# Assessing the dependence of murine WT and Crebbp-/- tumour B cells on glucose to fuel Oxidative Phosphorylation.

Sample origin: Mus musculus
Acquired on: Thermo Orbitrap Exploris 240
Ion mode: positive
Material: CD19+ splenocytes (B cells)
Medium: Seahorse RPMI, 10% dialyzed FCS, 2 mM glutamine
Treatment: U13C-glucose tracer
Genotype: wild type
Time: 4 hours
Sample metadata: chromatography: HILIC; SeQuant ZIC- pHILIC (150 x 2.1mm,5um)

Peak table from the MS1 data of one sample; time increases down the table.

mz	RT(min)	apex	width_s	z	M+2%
171.076	7.81	8.1e4	10	-	-
434.039	7.81	7.8e4	25	-	-
427.154	7.81	7.4e4	25	-	-
542.181	7.81	6.3e4	5	-	-
380.134	7.81	5.9e4	9	-	-
82.053	7.81	5.6e4	33	-	-
186.222	7.81	5.0e4	27	-	-
656.253	7.82	5.0e5	21	1	12
380.146	7.82	4.1e5	8	1	-
148.074	7.82	3.4e5	9	-	-
174.075	7.82	1.5e5	10	-	-
363.181	7.82	1.1e5	9	-	-
293.146	7.82	1.0e5	7	-	-
337.110	7.82	1.0e5	6	-	-
226.050	7.82	1.0e5	9	-	-
151.090	7.82	9.6e4	10	-	-
367.165	7.82	9.5e4	23	-	-
88.058	7.82	7.0e4	10	-	-
447.170	7.82	6.9e4	24	-	-
210.072	7.82	6.0e4	9	-	-
304.103	7.82	5.4e4	8	-	-
290.072	7.82	4.9e4	15	-	-
529.287	7.82	4.4e4	7	-	-
135.067	7.84	4.3e5	8	-	-
101.071	7.84	4.3e5	11	-	-
315.128	7.84	1.9e5	7	-	-
151.048	7.84	1.4e5	11	-	-
225.054	7.84	1.0e5	9	-	-
331.093	7.84	8.4e4	6	-	-
302.139	7.84	6.5e4	19	-	-
315.115	7.84	5.9e4	5	-	-
340.619	7.84	5.2e4	20	-	-
420.638	7.84	5.1e4	7	-	-
207.014	7.84	4.3e4	7	-	-
147.080	7.85	2.8e5	9	-	-
855.941	7.85	9.1e4	9	-	-
855.642	7.85	7.9e4	18	2	-
147.052	7.85	6.8e4	8	-	-
147.071	7.85	5.4e4	13	-	-
447.161	7.87	2.2e5	26	-	-
223.144	7.87	2.1e5	174	-	-
147.073	7.87	2.1e5	7	-	-
170.062	7.87	1.1e5	10	-	-
146.092	7.87	1.0e5	9	-	-
148.083	7.87	5.9e4	6	-	-
317.077	7.87	5.6e4	6	-	-
112.076	7.87	5.5e4	149	-	-
323.094	7.87	5.2e4	6	-	-
283.165	7.87	4.7e4	96	-	-
229.118	7.87	4.7e4	34	-	-
194.085	7.88	1.0e6	12	-	-
461.139	7.88	2.7e5	28	1	-
216.066	7.88	1.2e5	26	-	-
206.102	7.88	9.0e4	63	-	-
226.993	7.88	8.0e4	23	-	-
132.102	7.88	7.4e4	13	-	-
301.112	7.88	6.4e4	5	-	-
340.154	7.88	6.4e4	14	-	-
295.227	7.88	5.8e4	11	-	-
270.148	7.88	5.0e4	7	-	-
116.034	7.90	7.3e4	8	-	-
856.042	7.90	6.4e4	11	-	-
227.164	7.90	6.0e4	50	-	-
303.061	7.90	5.3e4	4	-	-
225.148	7.90	5.2e4	67	-	-
339.059	7.90	4.6e4	6	-	-
325.043	7.90	4.4e4	6	-	-
348.070	7.91	1.0e6	14	-	-
155.043	7.91	4.5e5	8	-	-
177.025	7.91	3.2e5	8	-	-
388.113	7.91	2.2e5	9	-	-
87.055	7.91	2.1e5	9	-	-
366.131	7.91	7.7e4	6	-	-
627.116	7.91	5.2e4	25	-	-
211.000	7.91	5.1e4	7	-	-
156.077	7.93	7.6e5	34	-	-
559.158	7.93	7.3e5	22	1	-
175.123	7.93	4.4e5	174	-	-
353.087	7.93	3.2e5	12	1	-
344.149	7.93	2.9e5	8	1	-
370.052	7.93	1.2e5	15	-	-
637.136	7.93	1.2e5	23	-	-
426.048	7.93	8.5e4	10	-	-
576.194	7.93	7.6e4	9	-	-
382.096	7.93	6.4e4	5	-	-
196.057	7.93	5.2e4	9	-	-
512.235	7.95	5.2e4	7	-	-
343.165	7.95	4.7e4	9	-	-
564.175	7.96	2.0e5	19	1	-
349.074	7.96	1.2e5	14	-	-
581.140	7.96	5.8e4	9	-	-
366.118	7.96	5.4e4	7	-	-
294.134	7.96	4.5e4	34	-	-
90.055	7.98	1.0e6	4	-	-
561.165	7.99	5.2e4	19	-	-
195.138	7.99	4.8e4	32	-	-
664.117	8.01	3.7e5	12	1	18
279.067	8.01	5.5e4	7	-	-
856.241	8.01	5.3e4	9	-	-
669.134	8.03	3.0e5	12	1	11
